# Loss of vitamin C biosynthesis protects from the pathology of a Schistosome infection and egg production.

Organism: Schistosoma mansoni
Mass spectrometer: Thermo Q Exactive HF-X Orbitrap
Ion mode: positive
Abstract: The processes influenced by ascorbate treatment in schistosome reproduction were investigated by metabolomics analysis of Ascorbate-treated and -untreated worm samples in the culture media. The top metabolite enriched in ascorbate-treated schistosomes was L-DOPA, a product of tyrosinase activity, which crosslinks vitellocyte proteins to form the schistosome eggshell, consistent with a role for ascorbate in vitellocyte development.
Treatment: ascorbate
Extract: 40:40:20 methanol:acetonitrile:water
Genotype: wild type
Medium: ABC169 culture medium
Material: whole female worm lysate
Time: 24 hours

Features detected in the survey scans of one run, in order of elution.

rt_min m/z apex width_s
1.08 223.063 2.3e6 4
1.10 576.409 2.6e6 9
1.10 590.425 2.4e6 6
1.10 488.357 2.3e6 9
1.10 425.135 2.3e6 3
1.10 113.059 2.3e6 9
1.10 332.206 2.3e6 7
1.10 611.183 2.2e6 5
1.10 385.163 2.1e6 5
1.10 223.169 2.1e6 6
1.10 582.472 2.0e6 5
1.10 377.191 2.0e6 5
1.10 237.184 1.9e6 3
1.10 141.091 1.9e6 14
1.10 247.226 1.8e6 8
1.10 149.132 1.8e6 6
1.10 528.409 1.8e6 9
1.10 197.153 1.8e6 11
1.10 613.368 1.7e6 5
1.10 297.241 1.7e6 7
1.10 255.195 1.5e6 11
1.10 485.321 1.5e6 8
1.10 251.164 1.4e6 6
1.10 302.195 1.4e6 8
1.10 165.127 1.3e6 8
1.10 546.398 1.2e6 10
1.10 253.215 1.1e6 5
1.10 279.231 1.1e6 5
1.10 221.153 7.9e5 6
1.12 358.222 2.7e6 8
1.12 488.248 2.6e6 6
1.12 267.171 2.5e6 7
1.12 115.075 2.4e6 20
1.12 424.362 2.4e6 6
1.12 393.285 2.4e6 8
1.12 286.201 2.3e6 6
1.12 490.264 2.3e6 6
1.12 828.551 2.1e6 9
1.12 708.488 2.1e6 6
1.12 620.435 2.1e6 8
1.12 155.106 2.1e6 12
1.12 496.420 2.0e6 8
1.12 199.132 1.9e6 8
1.12 379.304 1.9e6 8
1.12 257.198 1.9e6 8
1.12 253.179 1.8e6 9
1.12 463.249 1.8e6 6
1.12 390.248 1.7e6 10
1.12 724.526 1.7e6 14
1.12 400.305 1.7e6 10
1.12 678.477 1.7e6 8
1.12 115.039 1.7e6 9
1.12 193.122 1.6e6 11
1.12 444.331 1.6e6 8
1.12 540.446 1.5e6 7
1.12 376.305 1.5e6 6
1.12 634.451 1.4e6 11
1.12 499.373 1.4e6 7
1.12 502.373 1.3e6 9
1.12 356.279 1.3e6 6
1.12 722.504 1.2e6 11
1.12 225.148 1.0e6 9
1.12 332.278 1.0e6 9
1.12 311.185 8.0e5 5
1.13 230.175 2.6e6 12
1.13 213.148 2.5e6 8
1.13 139.111 2.4e6 13
1.13 766.534 2.1e6 9
1.13 526.430 1.8e6 10
1.13 79.052 1.8e6 11
1.13 197.117 1.7e6 14
1.13 168.138 1.7e6 16
1.13 311.221 1.6e6 10
1.13 644.493 1.5e6 9
1.13 452.393 1.4e6 7
1.13 113.096 1.3e6 18
1.13 79.052 1.2e6 11
1.13 147.116 1.1e6 6
1.13 740.554 9.8e5 11
1.13 89.059 8.0e5 17
1.15 341.149 2.5e6 11
1.15 167.106 2.2e6 11
1.15 258.170 2.1e6 7
1.15 101.059 1.7e6 9
1.15 153.091 1.7e6 10
1.15 310.309 1.6e6 8
1.15 265.216 1.2e6 6
1.15 260.148 9.6e5 11
1.15 286.273 9.4e5 11
1.15 259.201 9.0e5 6
1.15 89.617 8.7e5 10
1.17 223.153 2.5e6 9
1.17 792.589 2.1e6 15
1.17 730.535 1.8e6 14
1.17 127.075 1.8e6 18
1.17 169.122 1.7e6 15
1.17 73.065 1.4e6 15
1.17 129.091 1.4e6 15
1.17 103.075 1.4e6 6
1.17 185.117 1.3e6 8
1.17 82.065 1.2e6 17
1.17 145.122 1.2e6 6
1.17 318.190 1.0e6 10
1.17 89.841 9.7e5 9
1.17 420.201 9.6e5 16
1.17 824.579 9.4e5 5
1.17 226.143 9.0e5 8
1.17 77.871 8.4e5 17
1.17 90.176 7.0e5 6
1.17 195.640 6.9e5 8
1.19 90.065 2.6e6 7
1.19 766.574 2.4e6 12
1.19 884.615 2.3e6 11
1.19 778.536 2.3e6 7
1.19 225.381 2.2e6 15
1.19 216.101 2.0e6 14
1.19 87.062 2.0e6 9
1.19 718.537 1.9e6 7
1.19 84.508 1.8e6 9
1.19 826.593 1.7e6 11
1.19 750.542 1.6e6 10
1.19 820.524 1.6e6 9
1.19 798.563 1.6e6 8
1.19 296.294 1.5e6 12
1.19 200.128 1.4e6 6
1.19 192.174 1.3e6 7
1.19 224.185 1.3e6 7
1.19 272.149 1.2e6 7
1.19 262.164 1.1e6 12
1.19 300.470 1.1e6 16
1.19 880.582 1.1e6 6
1.19 725.528 9.7e5 10
1.19 380.330 9.6e5 7
1.21 99.080 2.5e6 15
1.21 202.107 2.5e6 7
1.21 198.185 2.3e6 11
1.21 183.101 2.2e6 8
1.21 886.631 2.2e6 14
1.21 317.323 2.1e6 8
1.21 225.383 2.0e6 15
1.21 169.085 1.7e6 15
1.21 228.195 1.7e6 9
1.21 744.552 1.6e6 11
1.21 214.143 1.5e6 9
1.21 652.409 1.5e6 6
1.21 210.112 1.4e6 11
1.21 209.117 1.4e6 10
1.21 261.109 1.4e6 5
1.21 621.392 1.2e6 8
1.21 167.083 1.2e6 12
1.21 646.400 1.2e6 6
1.21 774.562 1.2e6 7
1.21 627.533 1.1e6 20
1.21 125.059 9.9e5 17
1.21 776.575 9.5e5 10
1.21 77.814 9.0e5 11
1.23 769.555 2.5e6 11
1.23 274.164 1.9e6 15
1.23 164.143 1.8e6 8
1.23 288.180 1.8e6 12
1.23 170.153 1.7e6 10
1.23 243.684 1.7e6 9
1.23 696.435 1.7e6 3
1.23 74.096 1.6e6 5
1.23 251.185 1.6e6 6
1.23 184.133 1.3e6 14
1.23 392.254 1.3e6 7
1.23 179.081 9.2e5 5
1.23 257.057 9.0e5 16
1.25 272.185 1.8e6 8
1.25 198.148 1.6e6 14
1.25 208.116 1.5e6 12
1.25 824.615 1.3e6 17
1.25 139.058 1.3e6 16
1.25 139.075 1.3e6 17
1.25 237.148 1.2e6 11
1.25 165.091 1.2e6 11
1.25 732.588 9.5e5 17
1.27 170.117 2.5e6 7
1.27 757.620 2.4e6 8
1.27 302.159 2.1e6 12
1.27 401.158 1.9e6 16
1.27 120.081 1.8e6 7
1.27 180.101 1.8e6 5
1.27 144.101 1.6e6 9
1.27 186.148 1.5e6 10
1.27 165.078 9.2e5 15
1.27 207.138 6.5e5 10
1.29 606.447 2.6e6 6
1.29 327.201 2.5e6 3
1.29 165.031 2.4e6 15
1.29 673.525 2.4e6 5
1.29 244.190 2.2e6 9
1.29 727.573 2.1e6 8
1.29 94.065 1.9e6 20
1.29 634.479 1.6e6 5
1.29 202.143 1.4e6 15
1.29 622.405 1.4e6 9
1.29 753.589 1.3e6 10
1.29 689.557 1.1e6 5
